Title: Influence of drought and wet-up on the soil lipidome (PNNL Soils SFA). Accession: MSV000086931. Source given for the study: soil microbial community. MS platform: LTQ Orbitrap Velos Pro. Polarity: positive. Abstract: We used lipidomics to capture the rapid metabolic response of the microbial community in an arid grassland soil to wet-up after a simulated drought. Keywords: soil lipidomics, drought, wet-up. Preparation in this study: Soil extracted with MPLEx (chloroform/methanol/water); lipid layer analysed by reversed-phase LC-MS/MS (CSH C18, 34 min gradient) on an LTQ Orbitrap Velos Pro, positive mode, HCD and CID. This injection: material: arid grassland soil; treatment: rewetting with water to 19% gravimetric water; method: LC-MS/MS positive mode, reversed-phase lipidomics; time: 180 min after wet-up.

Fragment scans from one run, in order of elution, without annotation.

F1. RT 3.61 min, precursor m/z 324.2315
mz,intensity
306.157,100
307.158,36
305.201,13
222.071,11
292.174,9
288.225,7
278.188,6
221.021,6
289.126,6
296.115,6
238.135,6
264.153,5
236.122,5
310.184,5

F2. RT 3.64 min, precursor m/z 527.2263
mz,intensity
509.272,100
349.152,45
331.151,20
171.067,12
153.047,11
313.147,10
491.322,10
161.086,6
508.321,6
510.340,5
467.248,4
483.429,3
481.416,3
495.417,2

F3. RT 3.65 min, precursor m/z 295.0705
mz,intensity
277.202,100
278.172,12
276.313,11
259.140,9
149.155,8
239.015,8
249.222,4
235.199,3
241.157,3
211.220,3
237.159,3
253.032,3
267.264,3
170.143,3

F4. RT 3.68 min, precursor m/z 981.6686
mz,intensity
850.638,100
737.588,87
595.496,20
666.516,19
963.638,17
624.471,12
482.367,10
553.416,7
755.559,6
851.613,5
369.240,4
613.477,4
709.597,4
738.568,3

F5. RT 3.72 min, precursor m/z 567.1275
mz,intensity
549.317,100
548.329,33
454.314,27
531.322,16
507.264,12
499.316,11
468.374,8
550.380,8
539.330,7
535.339,7
509.345,5
523.310,5
511.207,5
530.389,4

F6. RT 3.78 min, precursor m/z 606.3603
mz,intensity
507.320,100
578.405,74
588.397,41
493.334,39
535.340,26
530.367,26
606.357,18
561.399,17
394.240,16
408.239,15
589.356,14
521.362,12
571.372,10
295.236,9

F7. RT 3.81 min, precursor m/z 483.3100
mz,intensity
465.300,100
483.313,91
447.289,61
135.117,56
133.101,38
395.257,34
225.075,28
397.237,26
243.174,22
415.247,21
329.174,20
391.226,18
409.237,18
379.226,16

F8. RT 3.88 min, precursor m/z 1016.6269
mz,intensity
661.415,100
998.607,32
643.444,26
851.642,6
592.401,4
999.620,4
833.484,3
679.440,3
600.484,3
980.755,2
662.103,2
988.750,2
625.497,2

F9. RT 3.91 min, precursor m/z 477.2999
mz,intensity
459.284,100
441.228,18
393.212,16
357.157,7
375.242,7
449.254,7
435.250,7
421.253,5
391.210,5
477.303,5
417.270,4
351.238,4
409.200,4
460.283,4

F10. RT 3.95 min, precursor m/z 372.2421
mz,intensity
354.135,100
355.145,25
316.115,9
298.152,7
327.208,6
344.191,6
340.168,6
309.253,6
300.132,5
326.245,5
358.362,5
328.260,4
337.215,4
284.147,4

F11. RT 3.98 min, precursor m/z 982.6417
mz,intensity
609.396,100
425.264,67
591.386,50
538.348,46
356.243,37
296.196,35
496.312,33
510.357,33
397.243,29
328.247,29
201.123,28
627.406,28
314.207,25
478.301,24

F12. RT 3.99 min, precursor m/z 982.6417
mz,intensity
627.435,100
609.412,24
964.633,16
558.396,4
851.653,3
628.167,3

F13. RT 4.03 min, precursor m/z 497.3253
mz,intensity
479.315,100
497.329,80
461.305,64
135.117,63
395.257,40
239.091,40
133.101,33
411.252,29
147.080,28
243.174,25
423.252,24
429.263,22
289.143,21
343.190,21

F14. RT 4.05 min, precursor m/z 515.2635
mz,intensity
497.287,100
335.182,36
479.280,30
351.182,27
333.180,13
496.499,8
153.023,7
171.076,5
317.264,5
299.154,5
163.007,5
147.043,4
447.282,4
315.229,3

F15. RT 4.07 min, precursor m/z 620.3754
mz,intensity
507.273,100
592.384,90
521.266,89
602.345,36
544.349,31
408.172,29
535.269,27
575.351,19
549.311,18
309.075,12
295.092,9
422.206,9
436.163,6
479.305,6

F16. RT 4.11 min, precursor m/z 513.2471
mz,intensity
495.261,100
349.152,26
335.182,22
477.304,16
147.042,6
153.006,5
331.135,5
445.263,3
313.166,3
171.015,3
459.287,3
317.265,3
299.141,3
161.059,2

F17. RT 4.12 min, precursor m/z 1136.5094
mz,intensity
327.077,100
603.242,98
1118.697,96
499.298,74
431.227,74
517.323,71
671.182,70
757.135,62
345.168,55
689.376,54
585.329,52
413.311,46
240.952,43
1119.715,38

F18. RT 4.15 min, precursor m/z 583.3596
mz,intensity
484.358,100
565.363,90
555.376,80
539.453,28
538.387,21
385.261,18
397.307,16
566.276,11
564.429,11
515.355,11
583.367,11
547.392,10
483.691,7
512.349,7

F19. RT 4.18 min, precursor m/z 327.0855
mz,intensity
309.180,100
308.218,25
299.223,16
267.234,15
285.222,14
271.107,12
310.210,12
281.189,10
291.246,10
313.058,9
227.228,7
295.176,7
251.009,6
257.149,6

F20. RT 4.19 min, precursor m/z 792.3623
mz,intensity
775.393,100
517.208,58
431.188,40
774.442,37
327.042,25
345.097,22
603.189,21
240.990,20
689.325,17
413.222,15
499.319,15
585.349,9
154.993,9
671.219,8

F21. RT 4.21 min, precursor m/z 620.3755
mz,intensity
507.280,100
592.365,82
521.289,73
602.311,31
535.219,28
408.183,25
549.319,18
575.450,18
544.357,13
295.074,12
394.180,10
390.169,6
309.067,6
422.178,6

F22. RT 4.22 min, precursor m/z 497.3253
mz,intensity
479.315,100
497.329,79
461.305,61
135.117,58
395.257,43
239.091,43
147.080,37
133.101,30
411.253,29
243.174,26
405.242,23
423.253,22
343.189,22
145.065,20

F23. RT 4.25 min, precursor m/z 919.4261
mz,intensity
901.447,100
883.575,16
859.534,13
902.451,10
861.492,7
850.489,6
887.434,6
851.606,5
806.612,5
891.670,5
884.538,5
805.532,4
843.480,4
572.400,4

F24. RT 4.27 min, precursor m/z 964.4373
mz,intensity
155.070,100
241.107,10
259.117,5
173.080,4
345.154,2

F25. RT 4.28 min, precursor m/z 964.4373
mz,intensity
517.210,100
431.158,99
603.234,89
412.950,86
326.981,86
585.081,71
689.300,66
240.999,66
499.084,66
946.748,62
345.051,57
947.535,46
671.313,42
258.990,24

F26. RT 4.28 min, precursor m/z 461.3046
mz,intensity
443.306,100
377.218,23
425.302,19
405.252,18
433.323,14
419.283,12
359.190,11
391.295,8
393.323,7
321.194,6
444.329,5
341.161,5
327.213,4
307.262,4

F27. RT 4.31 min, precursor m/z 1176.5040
mz,intensity
1159.734,100
619.402,18
663.394,14
1145.666,14
1133.813,11
662.500,9
695.483,6
1141.608,6
1047.545,6
681.476,5
1117.676,5
1155.582,5
945.548,5
367.961,4

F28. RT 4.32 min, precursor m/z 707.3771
mz,intensity
707.377,100
689.366,60
95.085,50
109.101,49
151.148,45
239.092,39
275.128,38
137.132,36
123.116,35
671.357,35
251.090,35
549.251,33
287.127,31
567.257,30

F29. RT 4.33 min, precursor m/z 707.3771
mz,intensity
689.451,100
639.349,44
567.350,22
651.383,21
688.664,14
671.496,13
623.401,10
581.280,9
690.448,9
605.303,8
663.538,7
555.256,6
619.327,6
621.412,5

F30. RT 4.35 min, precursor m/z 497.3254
mz,intensity
479.315,100
497.329,79
461.305,66
135.117,62
395.257,55
239.091,42
147.080,39
411.252,29
133.101,28
405.242,23
289.143,23
423.253,23
343.190,22
429.262,22

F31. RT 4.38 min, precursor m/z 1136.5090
mz,intensity
603.217,100
412.955,97
499.248,90
431.172,90
327.074,87
689.299,82
517.180,80
345.127,74
240.955,67
585.214,63
671.270,62
775.370,49
757.402,40
843.204,39

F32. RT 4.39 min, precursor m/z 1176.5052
mz,intensity
1158.707,100
1140.700,17
1105.619,16
1116.639,16
1130.824,15
1156.567,13
1132.675,12
881.470,11
1118.888,11
1074.629,11
1144.595,11
1146.395,10
596.741,10
662.409,9

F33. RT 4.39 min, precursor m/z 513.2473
mz,intensity
495.199,100
349.117,36
335.138,32
477.255,11
331.096,10
153.026,8
147.018,8
171.015,6
313.109,5
317.127,5
299.089,4
445.162,3
459.256,2
160.979,2

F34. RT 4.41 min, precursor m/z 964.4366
mz,intensity
517.183,100
603.215,96
326.972,79
431.112,77
412.959,67
689.285,63
585.071,63
240.900,59
947.506,54
671.146,52
345.092,48
499.303,46
498.656,27
946.724,23

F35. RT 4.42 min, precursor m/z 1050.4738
mz,intensity
517.276,100
431.180,95
327.016,94
603.267,89
412.934,78
499.178,77
671.078,73
240.933,71
345.110,66
689.280,65
585.169,65
1033.475,51
757.212,50
775.458,46

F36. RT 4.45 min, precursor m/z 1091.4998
mz,intensity
1073.698,100
1047.583,24
1055.691,19
1059.634,12
671.440,7
989.518,7
825.661,6
605.543,6
883.676,6
978.635,6
1057.530,5
1031.450,5
1023.708,5
941.815,5

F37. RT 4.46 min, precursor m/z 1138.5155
mz,intensity
327.103,100
412.998,98
518.262,94
431.205,88
1120.725,86
328.157,76
604.287,69
499.208,69
672.349,68
345.189,67
586.177,66
585.098,63
500.240,63
758.329,61

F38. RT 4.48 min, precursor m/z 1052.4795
mz,intensity
1034.722,100
327.008,68
1035.531,64
518.250,57
431.191,55
240.944,55
691.417,52
432.272,51
605.294,47
412.994,46
500.106,45
345.067,45
604.320,44
586.385,44

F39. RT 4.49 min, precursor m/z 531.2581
mz,intensity
147.080,100
179.070,48
133.028,16
123.080,9
153.091,8
247.144,4
111.080,4
185.128,3
135.080,3
171.101,3
248.147,3
333.198,2
332.195,2

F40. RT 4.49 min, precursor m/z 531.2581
mz,intensity
513.301,100
335.192,19
367.162,18
495.274,18
512.692,11
503.369,9
432.312,7
153.019,6
431.281,6
349.139,5
463.286,5
317.170,5
477.312,4
179.070,4

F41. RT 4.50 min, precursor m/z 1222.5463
mz,intensity
499.100,100
603.265,92
413.213,88
585.346,79
431.210,77
671.337,76
517.292,73
327.080,71
689.317,69
345.080,60
843.487,46
241.003,42
757.489,41
584.530,39

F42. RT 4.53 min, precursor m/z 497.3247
mz,intensity
479.316,100
497.331,86
147.080,84
461.305,76
135.117,72
395.257,64
145.065,43
289.143,31
163.075,30
239.091,30
343.190,27
109.101,21
411.251,21
423.253,21

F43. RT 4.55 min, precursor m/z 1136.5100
mz,intensity
326.954,100
585.035,95
517.201,83
603.168,83
431.155,78
499.183,64
671.329,63
413.106,56
345.112,54
689.316,53
757.237,50
240.991,41
775.275,36
843.300,28

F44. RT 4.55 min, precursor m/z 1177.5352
mz,intensity
1159.379,100
1145.609,32
259.107,29
864.588,26
885.546,23
1160.089,23
1061.478,19
1113.657,18
585.192,18
1104.548,17
1027.734,17
1133.628,16
1093.980,16
1098.473,16

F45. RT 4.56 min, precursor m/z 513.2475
mz,intensity
495.275,100
335.174,47
349.159,43
153.035,9
147.045,8
171.123,8
477.305,7
331.157,7
313.219,6
299.131,6
317.231,5
494.601,4
161.055,3
445.339,2

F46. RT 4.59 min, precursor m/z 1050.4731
mz,intensity
517.201,100
499.110,99
327.046,97
603.260,94
671.362,70
241.015,64
412.947,64
1032.746,60
431.204,58
1033.536,57
585.421,56
689.453,49
345.125,46
757.379,42

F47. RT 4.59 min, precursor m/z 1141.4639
mz,intensity
1141.464,100
711.283,15
625.246,14
797.318,13
539.209,13
883.356,11
1055.429,10
969.391,9
453.172,9
367.135,7
281.099,3
195.062,1

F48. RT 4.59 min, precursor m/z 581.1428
mz,intensity
563.317,100
505.956,31
562.365,30
545.319,22
513.293,20
549.295,12
564.356,8
495.307,6
497.273,6
521.361,6
537.322,6
507.004,5
512.407,5
493.340,5

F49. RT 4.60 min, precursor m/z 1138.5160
mz,intensity
155.070,100
156.073,28
241.107,10
242.110,6
157.075,3
173.080,2

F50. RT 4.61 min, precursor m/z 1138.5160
mz,intensity
326.981,100
585.440,75
759.293,74
431.168,69
604.267,68
605.308,67
518.248,66
586.285,66
672.403,66
328.066,61
499.051,61
517.246,59
758.351,57
345.054,56

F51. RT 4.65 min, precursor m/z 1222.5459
mz,intensity
326.973,100
671.221,91
517.224,90
431.109,80
603.260,79
499.159,76
585.249,69
689.353,63
413.163,61
345.124,55
757.348,53
775.343,33
241.056,32
584.570,30

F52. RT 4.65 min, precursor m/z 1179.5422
mz,intensity
1161.658,100
1136.901,28
906.863,14
1162.797,14
1104.959,13
1073.079,12
665.405,12
1121.742,11
1117.752,10
1093.776,10
836.382,9
860.868,9
763.773,9
1035.570,8

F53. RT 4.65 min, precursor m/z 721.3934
mz,intensity
703.420,100
653.323,69
581.314,51
665.316,26
637.409,19
685.453,11
702.425,11
619.376,9
569.259,9
495.339,6
704.460,6
563.343,6
635.361,6
661.419,5

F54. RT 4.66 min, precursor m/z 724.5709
mz,intensity
689.578,100
671.608,28
706.465,15
688.596,6
575.484,5
707.439,4
656.434,3
690.396,3
653.545,2

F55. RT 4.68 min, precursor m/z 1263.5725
mz,intensity
1245.737,100
1231.947,20
1219.702,18
907.466,14
1187.763,13
748.683,11
1162.161,10
1201.726,10
1001.532,10
749.572,9
1213.086,9
1194.576,9
931.483,9
692.484,9

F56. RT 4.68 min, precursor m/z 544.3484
mz,intensity
445.262,100
516.343,67
526.337,19
499.344,17
346.234,9
397.267,9
473.254,7
417.295,4
298.166,4
455.261,3
445.877,3
400.234,2
247.073,2

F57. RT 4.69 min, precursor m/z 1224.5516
mz,intensity
326.950,100
413.122,83
499.134,79
431.149,74
500.139,72
759.256,71
671.123,70
585.198,69
672.165,65
586.192,64
673.349,64
518.246,63
414.191,58
1206.748,55

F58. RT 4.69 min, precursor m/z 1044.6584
mz,intensity
661.424,100
643.440,35
1026.634,32
675.570,6
592.392,5
879.581,4
679.467,3
625.417,3
861.710,3
1000.574,3

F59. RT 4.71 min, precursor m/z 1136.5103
mz,intensity
327.009,100
585.120,93
671.214,81
517.326,77
499.135,77
603.315,76
431.250,75
413.142,70
689.332,60
345.105,48
241.016,41
757.452,38
775.419,27
1119.553,26

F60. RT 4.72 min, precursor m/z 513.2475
mz,intensity
495.256,100
335.164,47
349.140,29
153.044,13
147.036,11
317.157,11
171.039,11
477.257,9
299.136,8
331.083,7
313.145,4
161.080,2
123.099,2
279.105,2

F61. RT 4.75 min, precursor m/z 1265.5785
mz,intensity
1247.709,100
1221.725,23
1229.552,22
1196.693,18
1233.520,13
1207.873,12
649.527,11
751.574,10
1163.722,10
1205.787,10
736.597,9
763.432,9
501.331,9
759.505,8

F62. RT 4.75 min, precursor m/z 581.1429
mz,intensity
563.339,100
562.383,30
513.292,22
545.325,21
549.291,14
564.248,11
495.283,8
546.289,7
521.251,7
512.315,7
544.533,6
479.284,6
525.230,5
497.267,4

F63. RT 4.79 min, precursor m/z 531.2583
mz,intensity
513.347,100
512.707,42
367.167,25
335.186,16
495.358,16
349.154,8
463.280,8
153.016,6
331.185,5
179.011,4
147.074,4
477.326,4
497.314,4
471.329,4

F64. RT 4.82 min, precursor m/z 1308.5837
mz,intensity
412.976,100
585.190,97
327.087,87
671.346,76
757.251,74
603.296,73
431.131,68
499.207,65
517.281,61
843.191,46
689.289,46
775.412,36
345.133,34
1290.756,34

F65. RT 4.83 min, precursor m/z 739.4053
mz,intensity
721.468,100
671.410,73
599.340,36
683.352,25
703.441,22
720.486,19
581.360,15
637.466,9
653.429,8
665.428,7
722.546,7
681.512,6
670.526,6
711.440,6

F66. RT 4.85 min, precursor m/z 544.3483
mz,intensity
445.294,100
516.348,67
499.326,17
526.315,16
346.210,9
397.301,8
473.293,7
417.336,4
298.141,3
455.366,3
400.362,2

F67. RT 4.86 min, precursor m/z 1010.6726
mz,intensity
627.440,100
992.771,40
609.445,33
558.470,7
879.732,5
861.684,4
645.511,4
993.609,4
974.804,4
966.703,2
591.525,2
641.538,2
628.285,2
897.554,2

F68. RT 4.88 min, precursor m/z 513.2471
mz,intensity
495.262,100
335.165,45
349.140,35
331.115,18
153.025,16
171.057,14
147.039,11
313.096,9
317.150,9
299.101,8
477.280,7
161.011,3
123.140,3
445.244,3

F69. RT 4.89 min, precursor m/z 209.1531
mz,intensity
191.130,100
167.199,19
149.088,18
153.085,17
181.154,16
151.158,15
173.144,14
165.120,14
135.130,12
109.039,10
133.140,9
193.069,4
176.987,4
191.876,4

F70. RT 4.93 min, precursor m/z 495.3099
mz,intensity
477.268,100
467.250,37
459.275,15
396.198,11
411.204,9
439.154,7
395.188,7
393.193,6
449.290,5
427.250,5
466.387,4
435.220,4
348.185,3
147.006,3

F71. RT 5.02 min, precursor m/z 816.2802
mz,intensity
563.127,100
309.008,93
399.064,34
427.102,24
290.990,23
798.452,19
681.039,16
562.167,13
545.164,10
426.492,9
381.066,7
788.562,6
653.041,5
703.483,5

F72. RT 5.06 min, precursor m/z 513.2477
mz,intensity
495.234,100
349.119,30
335.157,25
331.112,12
477.254,10
153.016,8
445.318,6
146.976,6
171.028,5
313.092,4
299.124,3
469.323,3
317.163,3
467.250,3

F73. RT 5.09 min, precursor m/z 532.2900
mz,intensity
514.408,100
515.292,42
480.354,29
496.434,16
497.368,16
498.361,15
513.446,11
290.239,10
462.336,10
464.282,7
368.215,6
472.436,6
448.304,6
478.375,5

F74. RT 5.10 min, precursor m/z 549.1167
mz,intensity
549.118,100
521.255,9
521.122,2
400.093,1
531.240,1
399.086,1

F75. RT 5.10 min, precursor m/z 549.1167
mz,intensity
531.327,100
530.371,41
481.312,21
513.335,19
521.288,14
532.318,11
493.320,8
489.397,7
463.308,6
503.310,6
512.406,6
479.297,6
447.323,5
461.434,5

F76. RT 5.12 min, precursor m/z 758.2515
mz,intensity
600.148,100
515.058,16
713.231,14
628.142,8
532.086,6

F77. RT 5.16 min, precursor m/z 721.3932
mz,intensity
653.422,100
581.321,88
703.453,86
665.398,66
637.379,27
619.398,15
702.538,12
685.448,12
569.337,10
652.753,9
495.355,5
677.525,5
704.459,5
663.519,5

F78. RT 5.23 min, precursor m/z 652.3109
mz,intensity
565.290,100
467.119,73
495.132,67
449.178,63
309.044,55
477.219,52
537.115,48
379.040,31
634.463,28
564.665,25
635.313,10
407.021,9
633.555,8
291.103,5

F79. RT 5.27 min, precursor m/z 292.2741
mz,intensity
243.200,100
273.264,33
122.068,15
242.245,9
244.158,8
123.122,7
74.102,3
247.298,3
255.237,2
274.245,2
119.141,2

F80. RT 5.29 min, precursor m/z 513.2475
mz,intensity
495.257,100
335.136,45
349.135,38
477.288,13
153.065,7
147.032,7
171.044,6
317.140,5
445.258,5
299.148,5
496.017,5
442.355,4
331.127,4
411.162,3

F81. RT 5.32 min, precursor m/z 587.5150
mz,intensity
569.376,100
298.231,50
419.320,28
570.350,21
272.176,18
316.258,15
290.233,14
551.407,14
568.455,10
242.184,10
342.355,10
519.410,10
543.461,9
297.225,9

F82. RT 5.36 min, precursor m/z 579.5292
mz,intensity
561.356,100
511.300,26
562.326,24
291.214,17
543.323,16
290.220,11
521.328,8
493.342,8
544.215,8
523.402,7
477.398,6
495.381,6
292.230,6
535.251,5

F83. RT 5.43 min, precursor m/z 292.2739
mz,intensity
243.189,100
273.179,32
122.025,19
244.211,13
242.164,10
122.983,7
274.266,5
255.189,3
118.136,3
247.254,3

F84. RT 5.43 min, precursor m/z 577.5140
mz,intensity
290.268,100
542.253,55
288.253,34
309.184,8
147.044,6
289.257,4
401.194,4
521.255,3
514.260,3
472.247,2
353.133,2
133.101,2
289.142,2
524.248,2

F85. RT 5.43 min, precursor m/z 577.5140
mz,intensity
290.253,100
559.419,18
288.258,14
560.335,7
542.329,6
509.284,3
521.318,3
541.352,2

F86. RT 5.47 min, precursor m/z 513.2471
mz,intensity
495.263,100
335.153,36
349.126,35
477.271,15
442.292,12
146.990,7
317.214,6
445.240,6
153.091,5
331.206,4
171.040,4
299.130,4
313.181,4
469.245,3

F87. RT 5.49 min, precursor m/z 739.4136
mz,intensity
711.411,100
640.340,65
721.452,56
694.407,44
493.281,40
592.363,29
547.326,14
465.274,11
720.692,10
671.390,10
394.222,9
595.332,6
703.410,6
620.365,5

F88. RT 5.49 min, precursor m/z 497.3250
mz,intensity
147.080,100
109.101,69
479.316,61
461.305,60
497.330,59
171.101,43
153.091,29
413.268,26
111.080,20
163.075,20
395.256,18
135.117,17
129.054,16
343.190,13

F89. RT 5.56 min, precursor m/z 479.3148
mz,intensity
461.336,100
395.268,13
433.329,12
423.276,7
411.266,7
443.290,6
343.155,5
377.251,5
451.354,5
357.207,4
371.249,4
397.272,3
460.518,3
409.297,3

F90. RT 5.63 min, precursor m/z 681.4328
mz,intensity
534.378,100
653.444,85
421.292,32
663.431,24
568.408,7
681.432,6
393.233,5
308.184,4
322.180,4
645.487,3
613.356,3
662.538,3
487.358,2
625.408,2

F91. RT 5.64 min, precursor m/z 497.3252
mz,intensity
461.305,100
479.316,95
109.101,90
147.080,82
497.329,82
395.256,36
135.117,33
411.251,30
171.101,29
355.190,24
123.117,24
343.190,23
377.246,23
153.091,23
